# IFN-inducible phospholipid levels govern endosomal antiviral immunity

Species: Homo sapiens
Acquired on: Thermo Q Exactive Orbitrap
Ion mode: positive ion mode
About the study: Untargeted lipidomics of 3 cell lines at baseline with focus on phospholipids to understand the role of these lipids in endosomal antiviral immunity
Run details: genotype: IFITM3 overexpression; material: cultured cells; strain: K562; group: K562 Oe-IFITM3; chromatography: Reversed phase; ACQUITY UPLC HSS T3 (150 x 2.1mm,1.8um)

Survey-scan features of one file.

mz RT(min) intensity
183.1940 10.59 1.3e4
197.1937 10.59 1.3e4
132.1450 10.59 1.3e4
141.1569 10.59 1.3e4
169.1796 10.59 1.0e4
313.2735 10.60 8.4e4
790.6306 10.60 6.2e4
624.2361 10.60 3.3e4
664.5719 10.60 2.6e4
800.6150 10.60 2.1e4
199.9564 10.60 1.5e4
858.6355 10.60 1.1e4
218.0454 10.60 9.3e3
617.5107 10.62 7.6e4
617.4770 10.62 2.9e4
225.9975 10.62 2.0e4
245.0288 10.62 1.5e4
235.2503 10.62 1.3e4
250.2509 10.62 1.3e4
577.5187 10.63 5.8e4
339.2893 10.63 3.7e4
744.5892 10.63 2.0e4
218.9623 10.63 1.2e4
816.6470 10.65 2.6e4
296.0677 10.65 1.5e4
158.0121 10.65 1.3e4
643.5269 10.66 3.3e4
603.5340 10.66 3.1e4
183.1939 10.66 1.5e4
213.9661 10.66 1.5e4
238.0103 10.66 1.2e4
210.0077 10.68 3.1e4
789.6793 10.68 2.4e4
798.6809 10.68 1.9e4
127.1192 10.68 1.7e4
614.5349 10.68 1.2e4
197.2107 10.68 1.2e4
168.1495 10.68 1.0e4
668.6188 10.69 2.2e4
201.9534 10.69 1.4e4
450.9366 10.69 1.4e4
235.2499 10.69 1.4e4
249.2671 10.69 1.2e4
620.5976 10.69 1.0e4
267.2317 10.69 9.8e3
300.2896 10.69 9.6e3
565.5186 10.71 2.9e4
169.1632 10.71 2.5e4
605.5114 10.71 2.5e4
646.6138 10.71 2.4e4
127.1182 10.71 2.2e4
678.6390 10.71 2.1e4
301.1411 10.71 1.3e4
215.0038 10.71 1.3e4
282.2790 10.71 9.8e3
600.5560 10.72 4.1e4
295.0701 10.72 1.4e4
132.1451 10.72 1.2e4
917.6045 10.72 1.0e4
801.6845 10.74 6.3e4
712.6445 10.74 3.0e4
626.5717 10.74 2.7e4
622.6131 10.74 2.5e4
411.3465 10.74 2.3e4
183.1933 10.74 1.4e4
633.5062 10.75 7.9e4
540.5352 10.75 3.9e4
698.6288 10.75 2.9e4
264.1571 10.75 1.7e4
306.0346 10.75 1.3e4
758.6056 10.77 7.1e4
141.1479 10.78 1.6e4
233.0543 10.78 1.1e4
654.5664 10.80 4.5e4
834.6780 10.80 4.4e4
758.2214 10.80 3.8e4
268.0608 10.80 3.6e4
243.0318 10.80 2.4e4
784.6182 10.80 4.5e4
783.6137 10.80 3.5e4
221.9794 10.80 2.9e4
270.0579 10.80 1.4e4
127.0832 10.80 9.3e3
141.1327 10.83 5.3e4
692.6546 10.83 4.7e4
714.6231 10.83 2.7e4
679.4306 10.83 2.5e4
715.5853 10.83 1.3e4
674.5564 10.83 2.5e4
163.0754 10.83 1.3e4
341.3048 10.86 5.0e4
256.2634 10.86 4.9e4
684.6493 10.86 3.9e4
856.6350 10.86 3.9e4
522.5973 10.86 1.7e4
662.6438 10.86 1.6e4
235.2504 10.86 1.3e4
198.1983 10.86 1.1e4
630.6180 10.86 8.7e4
706.6804 10.86 5.3e4
670.6104 10.86 5.2e4
645.5423 10.86 5.0e4
605.5499 10.86 4.4e4
642.5661 10.86 3.2e4
814.7092 10.86 3.1e4
339.2893 10.86 2.7e4
666.6029 10.86 2.4e4
304.0375 10.86 2.0e4
503.3770 10.86 1.5e4
654.6402 10.86 1.3e4
246.0324 10.86 1.2e4
187.1440 10.86 1.1e4
604.6027 10.89 5.9e4
644.5951 10.89 3.7e4
680.6663 10.89 3.4e4
837.6813 10.89 3.3e4
798.6807 10.89 1.3e4
577.5179 10.89 1.0e4
544.4935 10.89 2.6e4
141.1475 10.89 1.7e4
581.5493 10.89 1.4e4
603.5330 10.89 1.2e4
532.9397 10.89 1.1e4
134.1449 10.92 1.2e4
139.0502 10.92 1.2e4
168.1577 10.92 1.1e4
266.2114 10.92 1.1e4
217.0007 10.92 1.0e4
128.1290 10.92 1.0e4
638.6081 10.94 4.2e4
736.6115 10.94 3.5e4
143.1454 10.94 3.1e4
810.5564 10.94 2.2e4
234.9174 10.94 1.7e4
628.5869 10.94 1.5e4
343.2953 10.94 1.5e4
200.1644 10.94 1.4e4
578.9031 10.94 1.3e4
231.0752 10.94 1.2e4
175.9547 10.94 1.2e4
255.1953 10.94 1.2e4
450.9366 10.94 1.1e4
199.1882 10.94 1.1e4
698.6098 10.95 8.3e4
661.5374 10.95 7.7e4
817.7101 10.95 4.9e4
439.3780 10.95 4.7e4
672.6263 10.95 3.7e4
726.6603 10.95 2.3e4
803.6781 10.95 2.1e4
698.6623 10.95 1.8e4
216.9814 10.95 1.2e4
515.4252 10.95 1.1e4
664.6236 10.97 4.6e4
676.6601 10.97 4.2e4
180.1092 10.97 4.0e4
306.2039 10.97 3.6e4
668.6546 10.97 3.5e4
740.6757 10.97 2.7e4
832.2400 10.97 2.6e4
677.5119 10.97 2.2e4
411.3464 10.97 1.2e4
155.1070 10.97 1.1e4
169.1626 10.98 2.6e4
155.1017 10.98 1.9e4
376.2176 10.98 1.4e4
696.5915 10.98 1.3e4
917.6044 10.98 9.2e3
636.6288 11.00 4.0e4
786.6406 11.00 2.8e4
558.5090 11.00 2.7e4
568.5663 11.00 2.1e4
618.6184 11.00 1.9e4
916.7076 11.00 1.6e4
687.5553 11.00 1.3e4
295.2268 11.00 1.3e4
328.1858 11.00 1.2e4
155.1489 11.01 6.1e4
780.6611 11.01 4.4e4
720.6857 11.01 3.5e4
737.6153 11.01 2.8e4
857.6377 11.01 2.6e4
702.5872 11.01 1.9e4
448.3500 11.01 1.4e4
197.1537 11.01 1.2e4
708.6134 11.03 2.0e4
183.1939 11.03 1.4e4
162.1489 11.03 1.1e4
888.7661 11.04 2.2e4
846.7262 11.04 1.6e4
647.5582 11.06 7.4e4
712.6805 11.06 4.6e4
341.3049 11.06 4.5e4
668.6183 11.06 2.2e4
664.6583 11.06 1.7e4
265.0865 11.06 1.4e4
238.0101 11.06 1.1e4
797.5796 11.06 1.0e4
829.7163 11.06 1.0e4
670.5983 11.07 3.1e4
800.6593 11.07 1.8e4
846.2920 11.09 8.5e4
847.2928 11.09 7.6e4
848.2911 11.09 6.9e4
739.6352 11.09 2.4e4
682.6701 11.09 2.3e4
583.5659 11.09 1.8e4
339.2895 11.09 1.4e4
672.6264 11.10 8.4e4
708.6973 11.10 7.9e4
826.7125 11.10 3.2e4
906.2591 11.10 2.9e4
169.1772 11.10 2.5e4
565.5550 11.10 1.6e4
914.7795 11.10 1.5e4
854.5829 11.10 1.5e4
299.2581 11.10 1.3e4
300.2896 11.10 1.0e4
840.6265 11.12 2.2e4
293.2106 11.12 1.7e4
281.2473 11.12 1.6e4
183.1938 11.12 1.5e4
216.9813 11.12 1.1e4
572.5247 11.13 6.9e4
890.7796 11.13 3.2e4
249.2481 11.13 2.4e4
944.7396 11.13 1.7e4
235.2282 11.13 1.7e4
236.0121 11.13 1.5e4
227.2008 11.13 1.3e4
170.1176 11.13 1.1e4
721.5769 11.15 9.2e4
726.6948 11.15 2.3e4
198.1982 11.15 1.4e4
940.7936 11.15 1.2e4
725.6397 11.15 6.5e4
689.5684 11.15 6.4e4
814.6755 11.15 4.1e4
674.6421 11.15 3.9e4
467.4089 11.15 3.0e4
704.6910 11.15 2.5e4
781.6615 11.15 1.5e4
715.5895 11.15 1.5e4
144.0380 11.15 1.2e4
570.5460 11.15 1.1e4
696.6855 11.18 4.4e4
710.7129 11.18 2.5e4
840.7287 11.18 2.5e4
928.6755 11.18 1.9e4
754.6908 11.18 1.4e4
578.9032 11.18 1.2e4
710.6288 11.18 9.5e4
155.1488 11.18 7.8e4
127.1192 11.18 2.0e4
664.6588 11.18 1.8e4
917.8019 11.18 1.1e4
127.0830 11.18 9.6e3
586.5406 11.21 4.6e4
1031.6908 11.21 2.1e4
804.6802 11.21 1.7e4
155.0875 11.21 1.4e4
137.0796 11.21 9.6e3
736.6443 11.21 3.4e4
981.2781 11.21 2.3e4
988.6412 11.21 1.4e4
162.1278 11.21 9.1e3
740.7117 11.23 3.1e4
892.7930 11.23 1.6e4
869.7182 11.23 1.5e4
237.1848 11.23 1.0e4
231.2512 11.23 9.2e3
142.1360 11.24 6.5e4
828.6908 11.24 5.5e4
698.6297 11.24 4.0e4
696.6492 11.24 3.4e4
972.7682 11.24 1.6e4
286.2375 11.24 1.0e4
153.0903 11.26 4.5e4
666.6758 11.26 3.4e4
721.6240 11.26 3.4e4
942.8097 11.26 1.3e4
762.6613 11.26 1.1e4
169.1338 11.26 1.0e4
678.6752 11.27 4.5e4
685.5531 11.27 4.3e4
710.7006 11.27 2.9e4
298.2376 11.27 2.0e4
584.5609 11.27 1.9e4
854.7425 11.27 1.9e4
277.2161 11.27 1.6e4
170.0940 11.27 1.5e4
134.1449 11.27 1.1e4
578.9033 11.27 1.0e4
838.6254 11.29 6.6e4
970.7221 11.29 3.2e4
918.8093 11.29 2.3e4
750.6601 11.29 1.7e4
128.1290 11.29 1.2e4
169.1628 11.30 3.0e4
127.1181 11.30 2.6e4
155.2078 11.30 2.6e4
671.5756 11.30 2.3e4
183.1772 11.30 2.0e4
172.1333 11.30 1.6e4
216.1595 11.30 1.4e4
227.2006 11.30 1.2e4
139.0502 11.30 1.2e4
1038.8026 11.30 1.1e4
417.3361 11.30 1.0e4
155.1477 11.32 7.8e4
127.1266 11.32 4.7e4
883.7337 11.32 2.4e4
1054.2961 11.32 2.2e4
732.7221 11.32 2.0e4
172.1525 11.32 1.7e4
767.5342 11.32 1.3e4
978.8351 11.32 1.1e4
253.1798 11.32 9.5e3
600.5559 11.33 7.9e4
717.6000 11.33 6.9e4
724.7171 11.33 6.5e4
753.6745 11.33 5.8e4
839.6277 11.33 4.5e4
1055.2968 11.33 2.5e4
467.4093 11.33 2.3e4
495.4404 11.33 2.3e4
910.6646 11.33 1.9e4
466.1754 11.33 1.5e4
197.1938 11.33 1.5e4
684.6487 11.33 1.5e4
920.8240 11.33 1.4e4
376.2177 11.33 1.3e4
989.6438 11.33 1.1e4
647.5760 11.35 8.7e4
687.5682 11.35 6.0e4
723.6393 11.35 3.7e4
279.2317 11.35 3.4e4
724.6439 11.35 2.9e4
141.1459 11.35 2.8e4
1030.6892 11.35 2.7e4
845.7248 11.35 2.6e4
971.7238 11.35 2.6e4
249.1850 11.35 2.6e4
141.0917 11.35 2.4e4
743.6172 11.35 1.8e4
155.1747 11.35 1.7e4
169.1796 11.35 1.3e4
285.2423 11.35 1.2e4
132.1450 11.35 1.1e4
270.2062 11.36 2.9e4
399.3261 11.36 2.0e4
953.7133 11.36 1.5e4
207.1379 11.36 1.3e4
155.1609 11.38 7.1e4
897.7486 11.38 2.4e4
293.2106 11.38 1.3e4
170.1614 11.38 1.0e4
155.1070 11.38 9.3e3
726.6603 11.39 9.6e4
174.1125 11.39 6.3e4
614.5716 11.39 3.4e4
145.1335 11.39 2.7e4
1050.8759 11.39 1.3e4
187.1440 11.39 1.3e4
455.4093 11.39 1.2e4
838.7465 11.39 9.5e3
790.6915 11.41 5.6e4
738.7325 11.41 3.0e4
1129.3150 11.41 2.3e4
1128.3138 11.41 2.0e4
700.5716 11.41 1.6e4
420.3184 11.41 1.1e4
263.2370 11.41 9.1e3
169.1084 11.41 9.0e3
752.6757 11.42 7.9e4
892.7445 11.42 5.5e4
698.6653 11.42 3.6e4
816.7068 11.42 2.9e4
694.7066 11.42 2.4e4
127.1181 11.42 2.2e4
441.3936 11.42 1.3e4
137.0796 11.42 1.2e4
127.0830 11.42 9.8e3
169.1774 11.44 2.6e4
1154.8919 11.44 2.3e4
288.2533 11.44 1.6e4
1032.6900 11.44 1.6e4
724.6798 11.44 1.5e4
629.5542 11.44 1.3e4
156.1020 11.44 1.1e4
1111.8432 11.44 1.1e4
131.0816 11.44 1.1e4
359.2402 11.45 9.2e4
778.6911 11.45 9.0e4
375.2142 11.45 9.0e4
144.1383 11.45 8.8e4
140.1046 11.45 6.4e4
154.1202 11.45 6.3e4
1092.9222 11.45 3.9e4
156.0786 11.45 3.6e4
